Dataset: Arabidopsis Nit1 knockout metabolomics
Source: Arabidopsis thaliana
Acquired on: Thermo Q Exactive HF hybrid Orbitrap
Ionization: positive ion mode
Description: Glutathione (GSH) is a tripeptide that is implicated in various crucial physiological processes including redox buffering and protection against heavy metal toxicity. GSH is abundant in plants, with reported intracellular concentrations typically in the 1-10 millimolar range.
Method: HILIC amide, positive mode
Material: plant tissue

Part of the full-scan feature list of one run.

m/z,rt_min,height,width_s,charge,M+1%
164.0707,8.15,1.9e6,3,1,17
162.0949,8.15,1.6e6,3,-,-
222.0799,8.15,1.1e6,4,-,-
419.1453,8.15,1.1e6,2,1,38
435.0903,8.15,9.2e5,5,-,-
92.0370,8.15,8.5e5,2,-,-
248.0322,8.15,8.1e5,2,-,-
187.1080,8.16,3.2e6,3,1,20
177.0871,8.16,3.0e6,3,-,-
156.1133,8.16,8.2e5,39,-,-
100.0758,8.17,7.3e6,7,-,-
173.0924,8.18,5.6e6,3,1,7
319.0962,8.18,1.4e6,2,-,-
229.0322,8.18,1.4e6,2,-,-
245.0061,8.18,1.1e6,2,-,-
229.1297,8.18,9.9e5,3,-,-
419.1166,8.18,8.7e5,4,-,-
278.1238,8.18,4.4e6,6,1,11
219.0978,8.18,4.4e6,5,1,11
277.1034,8.18,3.0e6,2,-,-
184.0721,8.18,2.3e6,3,1,10
286.0924,8.18,1.7e6,4,1,15
249.1084,8.18,1.7e6,6,1,17
275.0167,8.18,1.6e6,4,1,5
259.0429,8.18,1.5e6,4,-,-
222.0979,8.18,1.4e6,5,-,-
252.1080,8.18,1.1e6,5,-,-
365.1059,8.18,1.0e6,3,1,10
204.0869,8.18,8.9e5,4,-,-
254.0873,8.18,8.3e5,10,-,-
349.1722,8.18,8.1e5,4,-,-
197.1731,8.19,1.9e6,53,-,-
131.1293,8.19,1.2e6,4,-,-
247.1291,8.21,3.1e6,3,1,13
165.0872,8.21,8.0e5,2,-,-
88.0758,8.21,6.6e6,6,-,-
116.0708,8.21,5.5e6,6,-,-
135.0846,8.21,5.2e6,3,1,12
261.1084,8.21,1.5e6,3,-,-
510.2200,8.21,1.1e6,2,1,25
71.0493,8.21,9.4e5,3,-,-
161.0922,8.23,2.8e6,5,-,-
502.2625,8.23,2.1e6,2,1,21
527.1669,8.23,8.4e5,2,-,-
141.0005,8.24,1.9e6,18,1,5
76.0391,8.24,1.4e6,2,-,-
346.0552,8.24,1.4e6,3,-,-
100.0758,8.24,7.3e6,4,-,-
158.0272,8.24,5.9e6,4,1,6
214.0844,8.24,2.5e6,3,-,-
88.0758,8.25,5.6e6,3,-,-
64.0190,8.25,4.1e6,4,-,-
64.0201,8.26,2.6e6,4,-,-
73.0289,8.26,1.2e6,4,-,-
331.1504,8.27,5.3e6,3,1,20
206.1026,8.27,6.6e6,4,1,13
152.0568,8.27,4.5e6,3,1,4
170.1654,8.27,3.8e6,3,1,9
388.1353,8.27,2.7e6,3,1,12
102.0551,8.27,2.6e6,3,-,-
70.0652,8.27,2.6e6,3,-,-
90.0551,8.27,2.4e6,4,-,-
245.1611,8.27,2.4e6,4,1,11
258.1099,8.27,1.9e6,3,-,-
184.0736,8.27,1.4e6,8,-,-
164.0920,8.27,1.2e6,3,-,-
488.2104,8.27,1.2e6,2,-,-
345.0797,8.27,1.1e6,3,-,-
196.0643,8.27,8.9e5,3,-,-
175.7466,8.27,8.5e5,3,-,-
174.4720,8.27,8.3e5,2,-,-
398.1298,8.27,8.1e5,6,-,-
124.0871,8.28,5.2e6,2,1,8
118.0864,8.28,3.1e6,14,-,-
176.1050,8.28,3.0e6,3,-,-
139.0868,8.28,1.8e6,3,-,-
125.0711,8.28,1.6e6,4,-,-
349.2088,8.28,1.3e6,2,-,-
421.1932,8.28,1.1e6,2,-,-
289.1220,8.28,1.1e6,3,-,-
97.0762,8.28,1.0e6,3,-,-
156.0769,8.28,9.8e5,9,-,-
370.1644,8.28,9.5e5,3,-,-
74.0965,8.29,2.2e6,5,-,-
312.1307,8.29,3.5e6,2,1,12
251.1064,8.30,1.4e6,2,-,-
176.0920,8.31,2.8e6,4,1,5
254.1138,8.31,1.6e6,2,-,-
517.2247,8.31,1.2e6,3,1,21
361.0704,8.31,1.1e6,3,-,-
522.2035,8.31,9.7e5,3,-,-
143.0817,8.31,9.2e5,4,-,-
515.2605,8.31,9.0e5,3,-,-
163.0602,8.31,6.9e6,2,1,7
400.1456,8.31,3.3e6,2,1,12
256.1022,8.31,3.1e6,3,1,10
462.1823,8.31,2.7e6,3,1,18
238.0923,8.31,2.4e6,3,-,-
307.1028,8.31,2.1e6,4,1,11
99.0442,8.31,2.1e6,4,-,-
342.1400,8.31,1.9e6,3,-,-
527.1590,8.31,1.8e6,3,-,-
109.0286,8.31,1.2e6,4,-,-
580.2092,8.31,1.1e6,2,1,39
347.0954,8.31,8.7e5,2,-,-
168.0657,8.31,8.3e5,4,-,-
592.2086,8.31,8.1e5,3,-,-
289.0922,8.32,5.7e6,4,1,15
198.0975,8.32,4.5e6,4,1,7
130.0500,8.32,3.7e6,5,-,-
263.0878,8.32,3.6e6,3,1,11
69.0337,8.32,2.7e6,4,-,-
90.0356,8.32,1.8e6,4,-,-
358.1349,8.32,1.8e6,2,1,9
90.0374,8.32,1.1e6,4,-,-
115.0392,8.32,8.2e5,4,-,-
259.0816,8.34,2.9e6,4,1,13
340.1244,8.34,2.7e6,3,1,15
233.1210,8.34,1.6e6,10,2,37
204.0869,8.34,1.1e6,3,-,-
205.0823,8.34,8.7e5,4,-,-
292.1329,8.34,7.4e6,3,1,17
504.1928,8.34,5.8e6,2,1,23
116.0708,8.34,4.1e6,6,-,-
246.1452,8.34,4.0e6,2,1,13
261.1085,8.34,3.9e6,2,1,10
234.0976,8.34,3.3e6,4,1,13
222.0798,8.34,3.2e6,5,1,11
263.1241,8.34,2.7e6,5,1,12
174.0876,8.34,2.5e6,4,-,-
252.1445,8.34,2.3e6,2,1,11
98.0602,8.34,2.0e6,3,-,-
252.1080,8.34,1.5e6,7,-,-
175.1190,8.34,1.3e6,5,-,-
726.3830,8.34,1.1e6,2,2,78
210.0799,8.34,1.0e6,5,-,-
487.1563,8.34,9.1e5,3,-,-
209.0446,8.34,8.1e5,4,-,-
330.1398,8.34,8.1e5,10,-,-
143.1545,8.35,2.3e6,3,-,-
148.0793,8.36,2.9e6,3,-,-
130.0864,8.36,1.2e6,4,-,-
429.0434,8.37,4.4e6,2,1,17
195.0688,8.37,4.1e6,2,1,8
413.0695,8.37,3.0e6,2,1,17
275.1352,8.37,2.8e6,2,1,13
294.1189,8.37,2.2e6,4,-,-
388.1817,8.37,2.2e6,6,-,-
466.1197,8.37,1.2e6,2,-,-
616.1513,8.37,1.1e6,2,1,26
354.0790,8.37,1.0e6,2,-,-
467.1777,8.37,9.3e5,3,1,30
245.1135,8.38,4.6e6,3,1,11
293.1168,8.38,3.3e6,3,-,-
230.0790,8.38,3.0e6,3,1,7
74.0965,8.38,2.2e6,6,-,-
379.1037,8.38,1.7e6,2,-,-
175.0715,8.38,9.0e5,3,-,-
220.0818,8.38,8.3e5,3,-,-
85.0285,8.38,4.3e6,2,-,-
178.1076,8.38,1.6e6,3,-,-
390.1609,8.38,1.1e6,2,1,20
347.1563,8.38,9.2e5,3,-,-
332.1554,8.39,7.3e6,3,1,13
337.1108,8.39,3.9e6,5,-,-
153.0759,8.39,3.7e6,3,1,3
231.1817,8.39,2.4e6,3,1,10
315.1287,8.39,1.7e6,3,1,14
390.0858,8.39,1.6e6,3,1,16
353.0849,8.39,1.5e6,5,-,-
284.1166,8.39,1.4e6,6,-,-
117.0547,8.39,1.3e6,4,-,-
184.1084,8.39,1.1e6,4,-,-
360.1852,8.39,9.5e5,5,-,-
128.0707,8.40,2.3e6,4,1,8
400.1454,8.40,1.1e6,4,-,-
370.0985,8.40,9.5e5,3,-,-
250.1117,8.40,8.9e5,4,1,10
100.0758,8.40,6.9e6,1,1,8
62.0603,8.40,8.0e5,3,-,-
88.0758,8.41,4.6e6,10,-,-
192.1001,8.41,1.7e6,3,-,-
173.0923,8.42,3.8e6,4,1,12
76.0394,8.42,3.7e6,3,-,-
252.1444,8.42,3.7e6,3,1,12
128.0707,8.42,2.6e6,2,-,-
220.1293,8.42,1.4e6,3,-,-
100.0758,8.43,7.4e6,8,1,8
192.0868,8.43,3.3e6,2,-,-
187.1079,8.43,3.2e6,2,-,-
114.1026,8.43,1.5e6,1,-,-
213.0848,8.43,1.5e6,3,-,-
229.0588,8.43,8.5e5,3,-,-
128.1183,8.44,6.7e6,2,-,-
146.1420,8.44,5.3e6,2,-,-
72.0809,8.44,2.1e6,3,-,-
116.0707,8.44,2.1e6,4,-,-
198.0892,8.44,1.4e6,4,-,-
286.1511,8.44,1.3e6,2,-,-
74.0714,8.44,9.2e5,2,-,-
